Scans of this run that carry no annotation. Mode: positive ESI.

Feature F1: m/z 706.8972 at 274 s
mz: [147.0461, 157.9720, 179.0326, 180.0464, 192.0382, 309.0793, 310.0459, 324.0612, 338.0419, 339.0488, 353.0646, 354.0691, 355.0728, 356.0740]
intensity: [3, 2, 11, 3, 3, 3, 2, 2, 17, 5, 100, 20, 16, 3]

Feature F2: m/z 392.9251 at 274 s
mz: [149.0257, 202.9707, 241.0510, 250.9942, 263.0761, 283.0215, 290.9522, 301.0670, 302.9693, 324.0361, 352.0716, 353.0600, 354.0536, 368.0034]
intensity: [38, 39, 42, 35, 37, 41, 36, 45, 37, 43, 35, 100, 41, 40]

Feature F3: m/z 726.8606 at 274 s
mz: [111.8821, 163.0425, 169.0202, 203.9643, 246.9860, 353.0611, 353.0993, 375.0474, 375.1862, 376.0429, 381.3206, 383.0403, 393.0510, 412.0153]
intensity: [12, 10, 12, 12, 13, 26, 10, 100, 11, 14, 11, 10, 23, 12]

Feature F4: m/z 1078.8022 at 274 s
mz: [107.9644, 203.0954, 216.9733, 248.2512, 353.0620, 363.6524, 375.0455, 376.0512, 393.0530, 394.0593, 397.0274, 557.0701, 557.5820, 781.7313]
intensity: [6, 6, 7, 6, 6, 7, 100, 24, 33, 7, 7, 9, 9, 5]

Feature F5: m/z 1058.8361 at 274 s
mz: [223.1110, 230.7803, 325.9521, 355.0768, 358.1586, 375.0462, 376.0530, 377.0420, 393.0591, 395.0643, 557.0632, 674.0222, 771.0837, 1007.9680]
intensity: [22, 24, 20, 100, 20, 22, 20, 21, 38, 21, 22, 22, 21, 21]

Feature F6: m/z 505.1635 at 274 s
mz: [215.1302, 225.0355, 241.0386, 263.7835, 284.6855, 306.9872, 310.0251, 329.1507, 373.1296, 399.2408, 404.0191, 426.8228, 447.1579, 457.6605]
intensity: [68, 70, 68, 63, 100, 71, 95, 63, 93, 86, 84, 68, 70, 82]

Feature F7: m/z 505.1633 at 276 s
mz: [135.9769, 160.0747, 175.0838, 260.0047, 267.7964, 287.1244, 306.7318, 313.1987, 369.1600, 374.8104, 381.8442, 423.4933, 453.0510, 498.1259]
intensity: [96, 81, 81, 81, 79, 100, 92, 77, 88, 79, 77, 90, 96, 87]

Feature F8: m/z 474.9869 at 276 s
mz: [107.9673, 188.0209, 228.0552, 255.0351, 258.0891, 277.9317, 280.8826, 285.0821, 296.8611, 308.9632, 313.1895, 365.1938, 389.8350, 416.0556]
intensity: [39, 42, 100, 39, 48, 41, 46, 47, 53, 39, 40, 48, 41, 41]

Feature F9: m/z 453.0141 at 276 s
mz: [121.0558, 124.0750, 136.0745, 148.0005, 160.0769, 176.0754, 178.0847, 203.0652, 204.0717, 231.0643, 248.0882, 250.1701, 302.1009, 339.8694]
intensity: [38, 71, 100, 38, 61, 49, 49, 67, 74, 83, 41, 45, 65, 53]

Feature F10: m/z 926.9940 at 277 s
mz: [217.0429, 219.9495, 340.6697, 354.1686, 475.1462, 476.1468, 502.8946, 508.0090, 596.7567, 677.9786, 790.9487, 923.0172, 924.0065, 924.0700]
intensity: [35, 35, 32, 38, 100, 34, 40, 43, 45, 34, 48, 40, 41, 36]

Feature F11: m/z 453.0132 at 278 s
mz: [124.0769, 136.0750, 147.0649, 160.0764, 178.0883, 188.0683, 188.1766, 191.0736, 203.0660, 204.0632, 231.0621, 242.0835, 248.0942, 302.1015]
intensity: [33, 100, 25, 33, 34, 24, 24, 41, 30, 37, 30, 41, 88, 39]

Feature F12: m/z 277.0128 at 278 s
mz: [122.0323, 125.1431, 131.0854, 133.0638, 141.0739, 144.0993, 147.0831, 175.0769, 189.0885, 190.0973, 203.0750, 203.1260, 218.0908, 219.0620]
intensity: [23, 25, 27, 28, 29, 24, 23, 27, 40, 55, 35, 26, 100, 25]

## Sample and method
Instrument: maXis
Preparation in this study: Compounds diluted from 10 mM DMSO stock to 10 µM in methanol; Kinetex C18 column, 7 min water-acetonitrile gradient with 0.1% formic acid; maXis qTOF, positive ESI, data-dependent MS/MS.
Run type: standard
Material: natural product library compound MLS001048954
Method: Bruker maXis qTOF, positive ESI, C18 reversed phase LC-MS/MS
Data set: NIH Natural Products Library
Repository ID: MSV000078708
